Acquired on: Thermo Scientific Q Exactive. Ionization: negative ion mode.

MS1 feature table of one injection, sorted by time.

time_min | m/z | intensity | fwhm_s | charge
10.84 | 134.865 | 5.2e4 | 24 | -
10.84 | 99.045 | 5.1e4 | 55 | -
10.84 | 127.897 | 5.0e4 | 24 | -
10.84 | 96.985 | 5.0e4 | 36 | -
10.84 | 80.012 | 4.3e4 | 38 | -
10.84 | 319.128 | 3.6e4 | 11 | -
10.87 | 129.092 | 3.2e5 | 267 | -
10.87 | 95.980 | 2.3e5 | 77 | -
10.87 | 200.054 | 1.9e5 | 17 | -
10.87 | 125.900 | 1.8e5 | 20 | -
10.87 | 130.134 | 1.6e5 | 18 | -
10.87 | 289.071 | 7.8e4 | 13 | -
10.87 | 258.921 | 5.9e4 | 25 | -
10.87 | 274.061 | 5.7e4 | 10 | -
10.87 | 222.016 | 5.2e4 | 23 | -
10.87 | 348.006 | 5.1e4 | 28 | -
10.87 | 134.866 | 4.5e4 | 17 | -
10.87 | 164.035 | 4.1e4 | 54 | -
10.87 | 164.978 | 4.0e4 | 20 | -
10.87 | 276.932 | 4.0e4 | 51 | -
10.87 | 291.066 | 3.8e4 | 10 | -
10.89 | 255.133 | 3.4e5 | 11 | 1
10.89 | 212.060 | 3.3e5 | 15 | -
10.89 | 292.034 | 2.4e5 | 15 | 1
10.89 | 349.092 | 1.4e5 | 13 | -
10.89 | 132.868 | 1.1e5 | 17 | -
10.89 | 225.015 | 1.0e5 | 17 | -
10.89 | 233.151 | 9.9e4 | 11 | -
10.89 | 120.016 | 8.1e4 | 70 | -
10.89 | 238.067 | 7.8e4 | 15 | -
10.89 | 534.152 | 5.8e4 | 25 | -
10.89 | 190.040 | 5.6e4 | 15 | -
10.89 | 173.958 | 5.4e4 | 48 | -
10.89 | 147.947 | 5.4e4 | 21 | -
10.89 | 258.083 | 5.2e4 | 20 | -
10.89 | 122.993 | 4.9e4 | 36 | -
10.89 | 187.061 | 4.3e4 | 23 | -
10.89 | 166.957 | 4.2e4 | 34 | -
10.89 | 81.046 | 3.3e4 | 21 | -
10.89 | 136.863 | 3.3e4 | 15 | -
10.91 | 134.973 | 5.6e4 | 63 | -
10.91 | 262.029 | 5.5e4 | 16 | -
10.91 | 254.107 | 5.1e4 | 11 | -
10.91 | 122.967 | 4.8e4 | 33 | -
10.91 | 118.969 | 3.5e4 | 28 | -
10.91 | 89.926 | 3.5e4 | 10 | -
10.91 | 227.005 | 3.3e4 | 104 | -
10.94 | 123.902 | 3.8e5 | 20 | -
10.94 | 214.049 | 6.6e4 | 17 | -
10.94 | 116.973 | 6.5e4 | 37 | -
10.94 | 182.989 | 6.0e4 | 46 | -
10.94 | 232.013 | 5.9e4 | 17 | -
10.94 | 351.087 | 5.9e4 | 13 | -
10.94 | 107.036 | 4.5e4 | 56 | -
10.94 | 234.042 | 4.1e4 | 8 | -
10.94 | 74.962 | 3.9e4 | 23 | -
10.94 | 116.934 | 3.6e4 | 11 | -
10.96 | 125.899 | 1.2e5 | 21 | -
10.96 | 232.050 | 4.6e4 | 17 | -
10.96 | 132.057 | 4.3e4 | 7 | -
10.96 | 178.934 | 3.4e4 | 36 | -
10.98 | 166.015 | 7.6e4 | 51 | -
10.98 | 114.056 | 6.0e4 | 38 | -
11.01 | 76.970 | 3.7e5 | 33 | -
11.01 | 122.022 | 8.3e4 | 27 | -
11.01 | 114.937 | 6.5e4 | 23 | -
11.03 | 186.104 | 7.8e4 | 110 | -
11.03 | 137.028 | 4.0e4 | 9 | -
11.03 | 157.098 | 3.6e4 | 11 | -
11.05 | 154.947 | 2.8e5 | 74 | -
11.05 | 144.975 | 9.1e4 | 38 | -
11.08 | 225.052 | 4.4e4 | 21 | -
11.10 | 131.035 | 2.2e5 | 13 | -
11.10 | 183.005 | 1.0e5 | 74 | -
11.10 | 232.979 | 5.5e4 | 73 | -
11.10 | 180.926 | 4.9e4 | 27 | -
11.10 | 184.968 | 3.7e4 | 27 | -
11.17 | 162.960 | 3.2e5 | 34 | -
11.17 | 141.071 | 7.9e4 | 28 | -
11.17 | 286.974 | 5.3e4 | 30 | -
11.17 | 129.050 | 3.5e4 | 30 | -
11.20 | 181.009 | 3.4e5 | 41 | -
11.20 | 246.981 | 1.0e5 | 36 | -
11.20 | 211.000 | 6.9e4 | 47 | -
11.20 | 204.913 | 5.4e4 | 36 | -
11.20 | 101.981 | 5.4e4 | 38 | -
11.22 | 204.971 | 2.4e5 | 33 | -
11.22 | 228.932 | 2.1e5 | 26 | -
11.22 | 130.040 | 1.5e5 | 24 | -
11.22 | 270.943 | 1.0e5 | 31 | -
11.22 | 94.951 | 6.9e4 | 30 | -
11.22 | 207.945 | 4.3e4 | 20 | -
11.22 | 268.925 | 3.7e4 | 29 | -
11.22 | 174.955 | 3.5e4 | 77 | -
11.25 | 143.991 | 7.2e4 | 33 | -
11.25 | 310.935 | 4.5e4 | 26 | -
11.25 | 244.906 | 4.2e4 | 19 | -
11.27 | 188.939 | 1.9e5 | 26 | -
11.27 | 176.984 | 1.0e5 | 69 | -
11.27 | 294.904 | 5.8e4 | 26 | -
11.27 | 334.897 | 3.9e4 | 22 | -
11.27 | 206.950 | 3.4e4 | 26 | -
11.29 | 145.051 | 9.6e4 | 20 | -
11.32 | 195.906 | 6.1e4 | 17 | -
11.34 | 116.032 | 3.1e5 | 6 | -
11.37 | 236.953 | 9.5e4 | 10 | -
11.37 | 116.035 | 4.3e4 | 10 | -
11.39 | 104.035 | 1.6e5 | 6 | -
11.39 | 120.987 | 6.5e4 | 13 | -
11.39 | 415.124 | 4.1e4 | 11 | -
11.39 | 283.007 | 3.8e4 | 11 | -
11.39 | 367.028 | 3.5e4 | 10 | -
11.39 | 225.027 | 3.4e4 | 18 | -
11.41 | 131.045 | 3.2e5 | 6 | -
11.41 | 115.007 | 5.4e4 | 44 | -
11.41 | 124.052 | 4.3e4 | 13 | -
11.41 | 132.057 | 4.2e4 | 18 | -
11.44 | 103.022 | 1.6e5 | 6 | -
11.44 | 130.040 | 1.4e5 | 16 | -
11.44 | 140.964 | 8.8e4 | 34 | -
11.44 | 247.947 | 8.3e4 | 11 | -
11.44 | 283.998 | 4.7e4 | 15 | -
11.44 | 110.976 | 4.0e4 | 7 | -
11.44 | 116.888 | 4.0e4 | 16 | -
11.46 | 359.125 | 2.8e5 | 21 | -
11.46 | 92.063 | 2.4e5 | 4 | -
11.46 | 185.154 | 1.9e5 | 26 | -
11.46 | 250.076 | 1.8e5 | 24 | -
11.46 | 158.034 | 1.6e5 | 36 | -
11.46 | 118.083 | 1.3e5 | 4 | -
11.46 | 379.385 | 1.2e5 | 4 | -
11.46 | 288.054 | 5.9e4 | 17 | -
11.46 | 202.026 | 5.3e4 | 34 | -
11.46 | 135.030 | 4.9e4 | 14 | -
11.46 | 114.016 | 4.4e4 | 14 | -
11.46 | 381.107 | 3.9e4 | 17 | -
11.46 | 189.048 | 3.3e4 | 8 | -
11.48 | 116.032 | 2.2e5 | 8 | -
11.48 | 475.134 | 1.5e5 | 20 | -
11.48 | 185.103 | 9.2e4 | 26 | -
11.48 | 474.137 | 5.3e4 | 7 | -
11.48 | 219.046 | 4.6e4 | 10 | -
11.48 | 545.209 | 3.9e4 | 17 | -
11.48 | 303.012 | 3.4e4 | 11 | -
11.51 | 110.045 | 1.3e5 | 7 | -
11.51 | 185.047 | 1.0e5 | 11 | -
11.51 | 145.003 | 6.5e4 | 21 | -
11.51 | 95.976 | 6.4e4 | 25 | -
11.51 | 255.090 | 5.4e4 | 13 | -
11.51 | 259.077 | 5.2e4 | 8 | -
11.51 | 328.104 | 3.8e4 | 7 | -
11.51 | 469.137 | 3.7e4 | 8 | -
11.53 | 145.030 | 3.5e5 | 6 | -
11.53 | 103.022 | 3.1e5 | 7 | -
11.53 | 222.047 | 3.0e5 | 28 | -
11.53 | 207.058 | 2.8e5 | 38 | -
11.53 | 248.197 | 7.9e4 | 17 | -
11.53 | 360.129 | 6.8e4 | 17 | -
11.53 | 287.090 | 5.6e4 | 26 | -
11.53 | 380.146 | 5.4e4 | 31 | -
11.53 | 71.032 | 4.0e4 | 21 | -
11.53 | 377.908 | 4.0e4 | 26 | -
11.53 | 223.156 | 4.0e4 | 18 | -
11.53 | 72.009 | 3.8e4 | 7 | -
11.53 | 228.205 | 3.6e4 | 33 | -
11.53 | 159.939 | 3.5e4 | 22 | -
11.55 | 316.171 | 1.9e5 | 22 | -
11.55 | 130.134 | 1.4e5 | 19 | -
11.55 | 221.158 | 1.3e5 | 19 | -
11.55 | 251.048 | 1.1e5 | 21 | -
11.55 | 367.154 | 9.6e4 | 22 | -
11.55 | 343.075 | 8.3e4 | 18 | -
11.55 | 334.128 | 7.6e4 | 18 | -
11.55 | 339.200 | 7.1e4 | 21 | -
11.55 | 128.005 | 5.4e4 | 15 | -
11.55 | 73.996 | 4.9e4 | 17 | -
11.55 | 283.054 | 4.6e4 | 10 | -
11.55 | 137.987 | 3.6e4 | 21 | -
11.58 | 117.929 | 4.0e5 | 17 | -
11.58 | 75.009 | 4.0e5 | 6 | -
11.58 | 156.027 | 3.9e5 | 32 | -
11.58 | 118.082 | 3.3e5 | 8 | -
11.58 | 123.092 | 2.6e5 | 21 | -
11.58 | 379.380 | 2.5e5 | 25 | -
11.58 | 167.134 | 2.4e5 | 21 | -
11.58 | 105.072 | 2.2e5 | 21 | -
11.58 | 371.387 | 2.2e5 | 18 | -
11.58 | 184.153 | 1.3e5 | 8 | -
11.58 | 151.061 | 9.0e4 | 18 | -
11.58 | 365.147 | 7.8e4 | 22 | -
11.58 | 136.102 | 6.1e4 | 8 | -
11.58 | 266.076 | 6.1e4 | 10 | -
11.58 | 116.969 | 5.7e4 | 24 | -
11.58 | 89.070 | 5.5e4 | 18 | -
11.58 | 154.123 | 5.2e4 | 15 | -
11.58 | 372.130 | 3.4e4 | 22 | -
11.60 | 564.234 | 3.4e5 | 29 | -
11.60 | 110.045 | 1.9e5 | 7 | -
11.60 | 325.185 | 9.8e4 | 35 | -
11.60 | 376.143 | 9.0e4 | 13 | -
11.60 | 269.059 | 8.9e4 | 24 | -
11.60 | 413.116 | 8.8e4 | 15 | -
11.60 | 265.148 | 8.3e4 | 29 | -
11.60 | 75.063 | 6.7e4 | 18 | -
11.60 | 378.384 | 5.7e4 | 26 | -
11.60 | 301.152 | 5.3e4 | 14 | -
11.60 | 353.150 | 5.0e4 | 11 | -
11.60 | 182.066 | 4.8e4 | 18 | -
11.60 | 167.997 | 4.5e4 | 8 | -
11.60 | 234.158 | 4.2e4 | 17 | -
11.62 | 357.110 | 2.4e5 | 15 | 1
11.62 | 88.040 | 2.3e5 | 15 | -
11.62 | 430.178 | 1.6e5 | 14 | -
11.62 | 99.027 | 1.6e5 | 19 | -
11.62 | 563.231 | 1.5e5 | 24 | -
11.62 | 373.126 | 1.3e5 | 28 | -
11.62 | 567.234 | 1.2e5 | 26 | -
11.62 | 121.033 | 1.0e5 | 8 | -
11.62 | 331.114 | 7.0e4 | 29 | -
11.62 | 377.917 | 6.2e4 | 11 | -
11.62 | 147.048 | 5.8e4 | 8 | -
11.62 | 297.153 | 5.4e4 | 25 | -
11.62 | 247.077 | 4.9e4 | 17 | -
11.62 | 168.070 | 4.8e4 | 24 | -
11.62 | 378.379 | 4.3e4 | 29 | -
11.64 | 118.083 | 3.6e5 | 11 | -
11.64 | 135.048 | 3.3e5 | 22 | -
11.64 | 118.001 | 2.8e5 | 25 | -
11.64 | 453.163 | 2.3e5 | 24 | -
11.64 | 201.071 | 2.0e5 | 25 | -
11.64 | 371.391 | 1.8e5 | 8 | -
11.64 | 166.998 | 1.8e5 | 14 | -
11.64 | 378.914 | 1.7e5 | 26 | -
11.64 | 105.004 | 1.6e5 | 25 | -
11.64 | 370.935 | 1.6e5 | 14 | -
11.64 | 116.112 | 1.2e5 | 8 | -
11.64 | 221.159 | 1.1e5 | 8 | -
11.64 | 130.135 | 9.0e4 | 13 | -
11.64 | 210.076 | 8.5e4 | 18 | -
11.64 | 220.950 | 8.4e4 | 17 | -
11.64 | 116.026 | 7.6e4 | 18 | -
11.64 | 247.948 | 7.3e4 | 8 | -
11.64 | 141.071 | 6.8e4 | 13 | -
11.64 | 350.155 | 5.7e4 | 7 | -
11.64 | 195.051 | 4.9e4 | 19 | -
11.64 | 116.889 | 4.4e4 | 20 | -
11.67 | 393.142 | 4.0e5 | 29 | -
11.67 | 377.139 | 3.4e5 | 28 | -
11.67 | 145.030 | 3.3e5 | 24 | -
11.67 | 369.154 | 3.1e5 | 19 | -
11.67 | 211.073 | 3.0e5 | 22 | -
11.67 | 243.091 | 2.2e5 | 19 | -
11.67 | 433.160 | 1.4e5 | 15 | -
11.67 | 219.010 | 1.2e5 | 26 | -
11.67 | 228.082 | 9.7e4 | 22 | -
11.67 | 278.118 | 9.1e4 | 17 | -
11.67 | 250.145 | 7.3e4 | 24 | -
11.67 | 172.142 | 7.2e4 | 17 | -
11.67 | 372.161 | 6.9e4 | 17 | -
11.67 | 138.056 | 6.0e4 | 14 | -
11.69 | 179.056 | 3.9e5 | 21 | -
11.69 | 102.046 | 3.2e5 | 21 | -
11.69 | 205.052 | 2.7e5 | 32 | -
11.69 | 309.132 | 2.6e5 | 21 | -
11.69 | 120.057 | 2.6e5 | 22 | -
11.69 | 232.077 | 2.5e5 | 22 | -
11.69 | 379.383 | 2.5e5 | 10 | -
11.69 | 370.931 | 2.2e5 | 15 | -
11.69 | 174.038 | 1.7e5 | 31 | -
11.69 | 76.028 | 1.4e5 | 18 | -
11.69 | 130.041 | 1.2e5 | 11 | -
11.69 | 151.059 | 1.1e5 | 22 | -
11.69 | 107.042 | 9.8e4 | 21 | -
11.69 | 365.140 | 9.6e4 | 19 | -
11.69 | 230.078 | 8.7e4 | 13 | -
11.69 | 158.127 | 8.6e4 | 25 | -
11.69 | 116.033 | 6.8e4 | 31 | -
11.69 | 275.108 | 6.7e4 | 13 | -
11.69 | 619.244 | 6.3e4 | 13 | -
11.69 | 343.066 | 5.7e4 | 8 | -
11.69 | 88.035 | 5.3e4 | 7 | -
11.69 | 165.041 | 5.3e4 | 114 | -
11.69 | 307.113 | 5.0e4 | 10 | -
11.69 | 102.019 | 4.6e4 | 10 | -
11.71 | 229.066 | 3.5e5 | 21 | -
11.71 | 153.059 | 2.5e5 | 19 | -
11.71 | 169.070 | 2.4e5 | 18 | -
11.71 | 104.062 | 2.1e5 | 21 | -
11.71 | 120.045 | 2.0e5 | 17 | -
11.71 | 317.118 | 1.9e5 | 26 | -
11.71 | 91.059 | 1.6e5 | 18 | -
11.71 | 239.078 | 1.5e5 | 22 | -
11.71 | 121.033 | 9.7e4 | 11 | -
11.71 | 165.059 | 7.0e4 | 22 | -
11.71 | 116.035 | 6.5e4 | 10 | -
11.71 | 452.160 | 6.4e4 | 7 | -
11.71 | 392.139 | 5.8e4 | 36 | -
11.71 | 143.035 | 5.2e4 | 20 | -
11.71 | 566.234 | 5.1e4 | 14 | -
11.74 | 117.033 | 3.0e5 | 22 | -
11.74 | 77.015 | 2.0e5 | 32 | -
11.74 | 158.939 | 1.6e5 | 31 | -
11.74 | 184.152 | 1.5e5 | 11 | -
11.74 | 86.051 | 1.4e5 | 19 | -
11.74 | 130.061 | 1.2e5 | 122 | -
11.74 | 113.025 | 1.2e5 | 28 | -
11.74 | 152.056 | 9.5e4 | 11 | -
11.74 | 326.097 | 7.4e4 | 22 | -
11.74 | 397.156 | 6.5e4 | 24 | -
11.76 | 378.909 | 2.7e5 | 20 | -
11.76 | 105.003 | 2.3e5 | 17 | -
11.76 | 186.077 | 2.0e5 | 22 | -
11.76 | 183.993 | 1.5e5 | 17 | -
11.76 | 148.997 | 1.4e5 | 17 | -
11.76 | 156.067 | 9.4e4 | 13 | -
11.76 | 136.001 | 6.7e4 | 15 | -
11.76 | 99.009 | 5.7e4 | 41 | -
11.76 | 377.913 | 5.6e4 | 18 | -
11.76 | 269.086 | 5.3e4 | 32 | -
11.76 | 138.067 | 5.2e4 | 15 | -
11.76 | 89.991 | 4.6e4 | 17 | -
11.76 | 232.085 | 4.3e4 | 19 | -
11.76 | 187.041 | 4.2e4 | 14 | -
11.76 | 85.018 | 4.2e4 | 34 | -
11.76 | 154.001 | 4.1e4 | 18 | -
11.76 | 563.221 | 3.5e4 | 22 | -
11.78 | 249.069 | 9.8e4 | 28 | -
11.78 | 161.046 | 9.3e4 | 14 | -
11.78 | 305.023 | 4.3e4 | 16 | -
11.78 | 308.129 | 4.2e4 | 19 | -
11.78 | 107.054 | 4.2e4 | 11 | -
11.78 | 112.041 | 3.8e4 | 38 | -
11.81 | 461.149 | 6.2e4 | 18 | -
11.81 | 118.030 | 3.6e4 | 228 | -
11.81 | 137.987 | 3.3e4 | 16 | -
11.83 | 331.097 | 9.0e4 | 8 | -
11.83 | 86.025 | 6.0e4 | 271 | -
11.83 | 134.036 | 5.2e4 | 27 | -
11.83 | 149.047 | 5.1e4 | 7 | -
11.85 | 184.997 | 2.8e5 | 11 | -
11.85 | 289.050 | 2.4e5 | 36 | -
11.85 | 262.123 | 1.3e5 | 10 | -
11.85 | 114.992 | 4.2e4 | 35 | -
11.85 | 349.083 | 3.7e4 | 17 | -
11.85 | 213.015 | 3.5e4 | 14 | -
11.85 | 207.031 | 3.4e4 | 17 | -
11.88 | 322.145 | 6.8e4 | 10 | -
11.88 | 212.068 | 5.8e4 | 30 | -
11.88 | 367.028 | 5.6e4 | 10 | -
11.88 | 377.131 | 4.3e4 | 11 | -
11.88 | 227.033 | 3.3e4 | 23 | -
11.90 | 244.114 | 2.9e5 | 19 | -
11.90 | 196.073 | 3.8e4 | 80 | -
11.92 | 227.087 | 3.1e5 | 219 | -
11.92 | 140.964 | 9.4e4 | 7 | -
11.92 | 183.005 | 7.7e4 | 89 | -
11.92 | 248.973 | 6.8e4 | 180 | -
11.92 | 283.998 | 4.9e4 | 16 | -
11.92 | 243.082 | 4.2e4 | 33 | -
11.92 | 199.134 | 3.9e4 | 51 | -
11.92 | 152.047 | 3.9e4 | 42 | -
11.92 | 226.084 | 3.5e4 | 41 | -
11.92 | 107.036 | 3.3e4 | 21 | -
11.97 | 183.061 | 6.9e4 | 44 | -
11.97 | 115.921 | 4.1e4 | 24 | -
12.00 | 141.070 | 9.6e4 | 35 | -
12.02 | 74.016 | 4.5e4 | 44 | -
12.07 | 94.951 | 5.6e4 | 9 | -
12.12 | 160.025 | 5.4e4 | 12 | -
12.12 | 381.107 | 3.7e4 | 16 | -
12.14 | 261.067 | 3.6e4 | 31 | -
12.22 | 162.068 | 4.7e4 | 12 | -
12.22 | 134.973 | 3.5e4 | 57 | -
12.22 | 285.121 | 3.4e4 | 15 | -
12.24 | 94.005 | 6.8e4 | 70 | -
12.24 | 95.010 | 6.3e4 | 44 | -
12.26 | 202.049 | 4.0e4 | 63 | -
12.31 | 123.989 | 6.3e4 | 64 | -
12.34 | 116.035 | 5.4e4 | 43 | -
12.44 | 115.051 | 8.1e4 | 10 | -
12.46 | 96.977 | 1.4e5 | 76 | -
12.49 | 107.036 | 3.6e4 | 9 | -
12.51 | 106.041 | 2.3e5 | 24 | -
12.51 | 96.985 | 3.3e4 | 74 | -
12.56 | 228.932 | 1.9e5 | 44 | -
12.56 | 144.975 | 7.2e4 | 46 | -
12.56 | 198.954 | 4.7e4 | 50 | -
12.59 | 101.981 | 4.8e4 | 47 | -
12.59 | 136.017 | 3.4e4 | 309 | -
12.61 | 188.939 | 1.7e5 | 47 | -
12.66 | 294.904 | 6.5e4 | 41 | -
12.66 | 182.989 | 4.3e4 | 46 | -
12.66 | 244.906 | 3.9e4 | 38 | -
12.66 | 174.955 | 3.4e4 | 60 | -
12.68 | 270.943 | 1.1e5 | 44 | -
12.68 | 116.032 | 6.0e4 | 44 | -
12.68 | 94.951 | 6.0e4 | 43 | -
12.68 | 328.985 | 4.4e4 | 64 | -
12.68 | 334.897 | 4.1e4 | 37 | -
12.68 | 268.925 | 3.8e4 | 41 | -
